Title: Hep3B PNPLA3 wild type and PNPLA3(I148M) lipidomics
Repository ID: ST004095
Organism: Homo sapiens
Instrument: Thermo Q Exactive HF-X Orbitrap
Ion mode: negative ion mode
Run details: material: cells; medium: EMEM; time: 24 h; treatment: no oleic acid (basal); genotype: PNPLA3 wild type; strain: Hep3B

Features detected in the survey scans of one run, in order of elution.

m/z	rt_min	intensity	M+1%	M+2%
481.3320	8.93	1.7e5	-	-
1017.4623	8.93	1.5e5	-	-
766.5242	8.93	1.5e5	-	-
819.1018	8.93	1.2e5	231	-
210.8837	8.93	1.1e5	-	-
411.3843	8.93	1.1e5	-	-
728.6037	8.93	1.1e5	-	-
204.8793	8.93	9.8e4	-	-
220.8771	8.93	9.6e4	-	-
236.1051	8.93	8.9e4	-	-
1091.4687	8.93	8.7e4	-	-
760.5138	8.93	8.6e4	-	-
791.6128	8.93	8.2e4	-	-
453.4312	8.93	8.0e4	-	-
204.8846	8.93	8.0e4	-	-
1662.0214	8.93	7.3e4	-	-
871.5329	8.93	5.9e4	-	-
212.8813	8.93	5.8e4	-	-
409.3104	8.93	5.2e4	-	-
620.4506	8.95	3.3e5	43	-
1494.0527	8.95	1.3e5	53	-
748.6200	8.95	9.5e4	-	-
922.5596	8.95	9.0e4	-	-
221.8784	8.95	5.0e4	-	-
552.4635	8.96	1.6e5	-	-
242.1759	8.96	5.9e4	-	-
236.9297	8.96	5.6e4	-	-
795.5876	8.98	3.0e5	50	-
787.5219	8.98	2.7e5	46	-
857.5199	8.98	1.6e5	-	-
843.5038	8.98	1.3e5	-	-
923.4960	8.98	6.6e4	-	-
803.4663	8.98	6.2e4	-	-
796.6342	8.98	5.9e4	-	-
756.5182	8.98	4.6e4	-	-
849.4969	8.98	4.3e4	-	-
659.5126	8.99	4.1e5	48	10
710.4769	8.99	1.6e5	-	-
316.9477	8.99	5.1e4	-	-
956.5599	9.01	7.4e4	-	-
242.9943	9.01	5.3e4	-	-
781.5223	9.02	4.2e4	-	-
1066.6526	9.04	5.5e4	-	-
452.9227	9.04	4.2e4	-	-
1354.7829	9.06	1.8e5	67	34
857.5298	9.06	1.5e5	58	-
430.0689	9.06	6.8e4	-	-
758.5423	9.06	6.4e4	58	-
843.5588	9.06	6.2e4	-	-
834.5095	9.06	6.0e4	-	-
310.9311	9.06	4.9e4	-	-
314.1122	9.07	5.4e4	-	-
813.4909	9.09	2.2e5	46	-
691.5553	9.09	5.1e4	-	-
378.9184	9.09	4.3e4	-	-
701.5841	9.10	3.4e5	49	-
881.4767	9.10	8.8e4	-	-
875.4605	9.10	5.6e4	-	-
806.4979	9.12	4.1e5	43	-
730.4670	9.12	1.1e5	35	-
718.5742	9.12	7.8e4	-	-
927.4684	9.12	4.3e4	-	-
704.4667	9.16	3.7e5	52	14
858.4736	9.16	1.5e5	46	-
891.5201	9.16	6.6e4	-	-
722.5573	9.16	5.9e4	-	-
703.5902	9.16	5.8e4	-	-
994.4478	9.16	5.2e4	-	-
716.8705	9.16	4.5e4	-	-
722.8643	9.16	4.4e4	-	-
767.4871	9.18	2.0e5	48	-
783.5182	9.18	9.8e4	-	-
926.4614	9.18	7.0e4	-	-
876.5115	9.18	4.3e4	-	-
722.1498	9.18	4.0e4	-	-
790.4856	9.19	4.0e5	50	11
807.5140	9.19	1.4e5	52	-
852.4567	9.19	8.7e4	-	-
920.4433	9.19	7.4e4	-	-
988.4307	9.19	6.7e4	-	-
816.5411	9.19	5.9e4	-	-
728.1922	9.19	4.6e4	-	-
1399.9965	9.19	4.1e4	-	-
750.6055	9.21	1.0e5	-	-
792.5394	9.21	9.8e4	61	-
1423.0454	9.21	7.5e4	103	-
943.4962	9.21	7.0e4	-	-
1219.6919	9.21	5.7e4	-	-
356.1440	9.21	4.8e4	-	-
858.5194	9.21	4.6e4	-	-
214.4406	9.22	1.2e5	-	-
684.4613	9.22	4.1e4	-	-
682.6188	9.24	5.5e4	-	-
802.4638	9.25	1.6e5	-	-
716.5317	9.25	1.5e5	37	-
784.5196	9.25	8.9e4	58	-
844.5692	9.25	7.5e4	-	-
359.0708	9.25	5.6e4	-	-
726.5100	9.25	5.6e4	-	-
859.5298	9.25	4.5e4	-	-
749.5974	9.27	1.9e5	-	-
875.5077	9.27	8.1e4	-	-
870.5842	9.27	4.7e4	-	-
794.5566	9.28	1.3e5	-	-
718.4675	9.28	8.5e4	-	-
228.9938	9.28	5.2e4	-	-
869.5731	9.28	4.2e4	-	-
898.5607	9.31	3.9e5	66	-
634.4456	9.31	1.7e5	36	-
657.4987	9.31	1.5e5	39	-
559.4004	9.31	8.7e4	-	-
731.4874	9.31	6.7e4	-	-
1426.0116	9.31	5.3e4	-	-
486.9968	9.31	4.8e4	-	-
743.4866	9.31	4.6e4	-	-
664.4825	9.31	4.1e4	-	-
916.5328	9.33	7.9e4	72	-
678.4717	9.33	6.2e4	67	-
590.4188	9.33	5.1e4	-	-
788.5252	9.34	7.9e4	-	-
1054.6532	9.36	2.5e5	60	20
952.4759	9.36	7.6e4	-	-
1453.0291	9.36	6.5e4	-	-
748.8887	9.37	5.8e4	-	-
295.2277	9.37	4.8e4	-	-
884.4881	9.39	1.8e5	55	-
831.5033	9.39	1.7e5	43	-
756.4824	9.39	1.4e5	44	-
1014.4467	9.39	4.6e4	-	-
495.4783	9.39	4.4e4	-	-
896.4676	9.40	1.0e5	54	-
830.5963	9.40	8.4e4	-	-
748.9016	9.40	5.5e4	-	-
953.4811	9.40	5.2e4	-	-
831.6464	9.40	5.1e4	-	-
269.2122	9.40	4.4e4	-	-
949.5066	9.42	3.4e5	60	-
828.4799	9.42	2.8e5	43	-
940.5672	9.42	2.8e5	74	-
1017.4945	9.42	1.4e5	31	-
878.4714	9.42	9.8e4	-	-
1586.0347	9.42	7.2e4	-	-
1011.4781	9.42	6.8e4	-	-
890.4508	9.42	5.3e4	-	-
742.5821	9.42	5.1e4	-	-
311.2230	9.42	4.8e4	-	-
211.0972	9.42	4.0e4	-	-
839.5057	9.43	8.9e4	-	-
747.5119	9.43	7.8e4	-	-
227.0921	9.43	6.0e4	-	-
1464.0074	9.43	6.0e4	-	-
706.4804	9.43	5.2e4	-	-
474.2855	9.43	4.9e4	-	-
242.1759	9.43	4.6e4	-	-
212.8814	9.43	4.2e4	-	-
315.2538	9.43	4.1e4	-	-
283.1915	9.43	4.1e4	-	-
924.5761	9.45	1.2e5	59	-
918.5464	9.45	6.6e4	-	-
1452.0258	9.45	6.2e4	-	-
690.4989	9.45	5.0e4	-	-
595.3251	9.45	4.7e4	-	-
743.5511	9.46	9.8e4	-	-
813.5459	9.46	9.4e4	-	-
934.5048	9.46	8.2e4	-	-
818.5076	9.46	6.5e4	-	-
271.2280	9.46	4.2e4	-	-
754.5048	9.48	1.2e5	57	-
975.5224	9.48	1.1e5	69	-
946.4586	9.49	5.8e4	-	-
630.4494	9.49	5.6e4	-	-
783.5865	9.49	4.7e4	-	-
329.2332	9.49	4.2e4	-	-
742.5491	9.51	2.4e5	-	-
866.5167	9.51	2.0e5	52	30
1502.0454	9.51	5.8e4	-	-
765.5045	9.51	5.1e4	-	-
312.1719	9.52	6.5e4	-	-
871.5492	9.52	6.5e4	-	-
908.4857	9.52	5.4e4	-	-
799.5777	9.52	4.8e4	-	-
302.8334	9.52	4.4e4	-	-
744.5548	9.52	4.0e4	-	-
215.1285	9.54	4.6e4	-	-
1528.0590	9.54	4.4e4	-	-
680.4665	9.55	3.2e5	35	-
786.5305	9.55	1.0e5	-	-
369.3374	9.55	8.7e4	-	-
1478.0401	9.55	8.2e4	-	-
844.5225	9.55	5.9e4	-	-
211.0973	9.55	4.2e4	-	-
608.4510	9.57	8.6e4	-	-
481.4626	9.57	6.9e4	-	-
896.4668	9.58	1.4e5	68	-
311.2227	9.58	4.1e4	-	-
828.4795	9.60	3.5e5	46	17
652.4556	9.60	1.8e5	32	-
778.4645	9.60	1.2e5	-	-
890.4497	9.60	8.6e4	-	-
744.5197	9.60	7.5e4	-	-
